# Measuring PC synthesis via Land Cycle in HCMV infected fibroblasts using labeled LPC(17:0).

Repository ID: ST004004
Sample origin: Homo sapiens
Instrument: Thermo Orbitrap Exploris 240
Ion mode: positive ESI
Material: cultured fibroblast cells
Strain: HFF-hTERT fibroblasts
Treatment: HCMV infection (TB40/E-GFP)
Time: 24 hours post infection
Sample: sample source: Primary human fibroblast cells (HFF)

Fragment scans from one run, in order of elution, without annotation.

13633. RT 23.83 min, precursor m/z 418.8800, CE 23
very strong: 225.2310, 350.8923, 173.1045, 184.1454.

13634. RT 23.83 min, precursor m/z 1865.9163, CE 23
very strong: 983.5764, 456.5588, 1557.1780, 307.9378, 222.2425, 202.5351, 387.3271.

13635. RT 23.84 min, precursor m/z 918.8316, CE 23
very strong: 438.8111, 267.7281, 370.0784, 633.5972, 254.2378, 824.5278, 375.1118, 800.0549, 799.2606, 312.1063, 774.1203.

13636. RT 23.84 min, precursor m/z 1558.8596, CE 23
very strong: 1486.2261, 696.0824, 176.4214, 1426.7938, 304.1566, 1124.7006, 262.9234, 163.6479, 269.2077.

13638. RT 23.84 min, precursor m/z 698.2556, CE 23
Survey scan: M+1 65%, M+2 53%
very strong: 239.0945, 202.0658, 221.0844, 225.0425. strong: 680.9485, 366.1372, 397.3550, 433.2325, 104.9577, 331.3404.

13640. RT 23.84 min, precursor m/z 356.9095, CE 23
very strong: 56.9545, 69.0733, 75.0779.

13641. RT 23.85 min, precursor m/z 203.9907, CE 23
very strong: 203.9908. strong: 202.0890, 53.0027, 82.1074, 80.9350.

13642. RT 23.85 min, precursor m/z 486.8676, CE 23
very strong: 202.0657, 179.7885, 70.0956, 341.8465. strong: 104.0522.

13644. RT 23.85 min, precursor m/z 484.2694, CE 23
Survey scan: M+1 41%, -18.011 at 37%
very strong: 202.0657, 404.3335, 252.7825, 88.9449.

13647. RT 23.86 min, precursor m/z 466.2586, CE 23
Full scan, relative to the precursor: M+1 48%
very strong: 300.2915, 104.9023, 75.0366, 379.9030, 156.1385, 252.3003.

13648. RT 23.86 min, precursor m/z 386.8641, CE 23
very strong: 202.0889, 187.1837, 359.9429, 107.0020, 73.0470.

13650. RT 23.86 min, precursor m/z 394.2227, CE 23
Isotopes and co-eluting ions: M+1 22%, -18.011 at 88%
very strong: 217.0762, 340.8602, 339.8998.

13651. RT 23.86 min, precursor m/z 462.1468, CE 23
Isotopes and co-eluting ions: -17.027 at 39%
very strong: 87.0802, 427.2173, 141.8910, 201.0514, 333.1279, 82.9508, 371.3554, 97.0267, 344.2016, 70.8935.

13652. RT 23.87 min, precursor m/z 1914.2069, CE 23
very strong: 161.2180, 1351.5446, 1356.1962, 1839.0413, 1098.6194, 1228.3746, 252.0261, 611.1398, 603.6245.

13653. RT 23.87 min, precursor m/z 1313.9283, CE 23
very strong: 202.0889, 1113.2020, 179.7891, 318.7049, 625.6052, 150.9869, 1130.6832, 363.0084. strong: 395.6793.

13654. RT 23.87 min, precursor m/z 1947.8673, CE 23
very strong: 1166.9728, 1524.6897, 214.4749, 287.5105, 685.8757, 1715.7716, 1150.5941, 220.1275, 246.0779, 1112.4830, 159.7610, 289.6091.

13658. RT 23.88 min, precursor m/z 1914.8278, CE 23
very strong: 1305.5698, 1090.9929, 226.7831, 690.2797, 239.2526, 207.2821.

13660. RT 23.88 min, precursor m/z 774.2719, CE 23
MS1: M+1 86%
very strong: 688.2972, 107.9673, 727.5706, 642.1671, 282.1520, 381.0384.

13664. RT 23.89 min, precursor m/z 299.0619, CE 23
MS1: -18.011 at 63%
very strong: 56.0287, 89.9715, 176.0616.

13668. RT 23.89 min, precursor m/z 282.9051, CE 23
very strong: 117.0383, 118.9708.

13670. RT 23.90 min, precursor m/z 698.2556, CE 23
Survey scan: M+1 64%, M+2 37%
very strong: 202.0889, 202.0656, 229.8813, 678.5592, 355.8623, 648.7450, 667.8568. strong: 95.9175.

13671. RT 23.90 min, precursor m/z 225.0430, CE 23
very strong: 225.0430. strong: 64.0609, 142.9724.

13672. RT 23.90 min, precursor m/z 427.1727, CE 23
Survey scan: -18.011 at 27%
very strong: 427.1708. strong: 54.8997, 282.0873, 97.9733, 165.0927. medium: 150.0182, 346.2896.

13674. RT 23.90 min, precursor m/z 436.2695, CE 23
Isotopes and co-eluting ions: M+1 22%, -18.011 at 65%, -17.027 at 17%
very strong: 225.9277, 94.0162, 91.9949, 106.1101, 348.2562, 410.6596, 147.8091.

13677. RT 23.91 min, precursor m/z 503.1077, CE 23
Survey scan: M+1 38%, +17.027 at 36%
very strong: 299.0625. strong: 415.0363, 167.0552, 359.0278, 281.0502, 503.1061, 385.0456, 82.9752, 258.8687, 143.9841, 395.4186, 96.9458, 60.0581.

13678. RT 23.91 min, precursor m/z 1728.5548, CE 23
very strong: 1691.6005, 411.3423, 506.4616, 516.8839, 1120.1599, 1202.7261, 614.5914, 183.9737, 1341.9094, 184.3393, 323.0452, 179.3879, 358.0281, 398.6022, 234.8553, 232.5559, 285.1931.

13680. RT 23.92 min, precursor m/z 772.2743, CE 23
very strong: 369.1214, 80.9478, 351.8389, 186.1501, 403.3982, 339.9818, 172.1391.

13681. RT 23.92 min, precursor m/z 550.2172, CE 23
very strong: 219.1588, 390.7502, 248.9702, 502.9126, 104.1013.

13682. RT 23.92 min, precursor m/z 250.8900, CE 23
very strong: 203.0850. strong: 135.0810, 202.0657, 58.9835, 170.8885, 71.8850.

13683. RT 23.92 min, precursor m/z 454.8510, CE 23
very strong: 63.1757, 184.5394, 157.6597, 85.9214, 164.2744, 206.9565, 174.2663, 81.7920.

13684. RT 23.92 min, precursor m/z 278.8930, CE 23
very strong: 178.9993, 113.8751, 238.0856, 51.0728.

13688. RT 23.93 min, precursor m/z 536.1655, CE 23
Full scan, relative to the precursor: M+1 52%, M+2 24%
very strong: 299.0612, 415.0366. strong: 281.0508, 457.9877, 426.2569, 293.3383, 156.9664, 271.2108, 458.7839, 146.1530.

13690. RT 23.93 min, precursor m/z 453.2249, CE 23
very strong: 453.2246. strong: 224.0446, 100.1003, 137.3226, 127.5013, 376.5413, 116.2579, 77.2281, 260.3960.

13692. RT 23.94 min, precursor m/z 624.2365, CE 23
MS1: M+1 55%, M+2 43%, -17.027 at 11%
very strong: 266.0836, 498.8529, 208.8334, 230.7560, 560.6257, 72.9467, 281.8883.

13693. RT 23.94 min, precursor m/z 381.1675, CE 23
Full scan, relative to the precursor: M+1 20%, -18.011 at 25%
very strong: 381.1670. strong: 312.8602. medium: 330.8712, 320.3269, 179.9672, 348.1779, 300.8542, 54.0468, 344.0413, 360.1144, 350.0499.

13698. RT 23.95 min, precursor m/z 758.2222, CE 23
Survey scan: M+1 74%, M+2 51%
very strong: 299.0619, 429.0889, 503.1081. strong: 355.0705, 359.0286, 415.0363, 281.0507, 221.0843. medium: 239.0952, 149.0454, 225.0433, 341.0188, 167.0554, 295.1026, 590.2047, 143.8820, 300.0620, 240.2525, 134.8766, 255.0858, 91.9176, 666.1096, 344.9789, 392.0184.

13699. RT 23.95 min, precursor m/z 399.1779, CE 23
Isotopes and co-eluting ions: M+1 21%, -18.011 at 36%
very strong: 399.1776. weak: 190.2374, 76.9932, 113.0983, 65.0251.

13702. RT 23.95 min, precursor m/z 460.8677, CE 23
very strong: 100.1313, 167.1793, 90.8813, 384.9260, 424.3725, 156.8039, 64.9877, 121.1415.

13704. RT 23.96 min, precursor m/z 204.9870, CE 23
very strong: 204.9870. strong: 202.0657, 88.9782. medium: 110.9808.

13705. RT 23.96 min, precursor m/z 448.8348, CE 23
very strong: 189.7233, 245.6334, 70.0947, 146.5728, 109.3030, 156.5096, 132.3236, 277.6494, 79.9162.
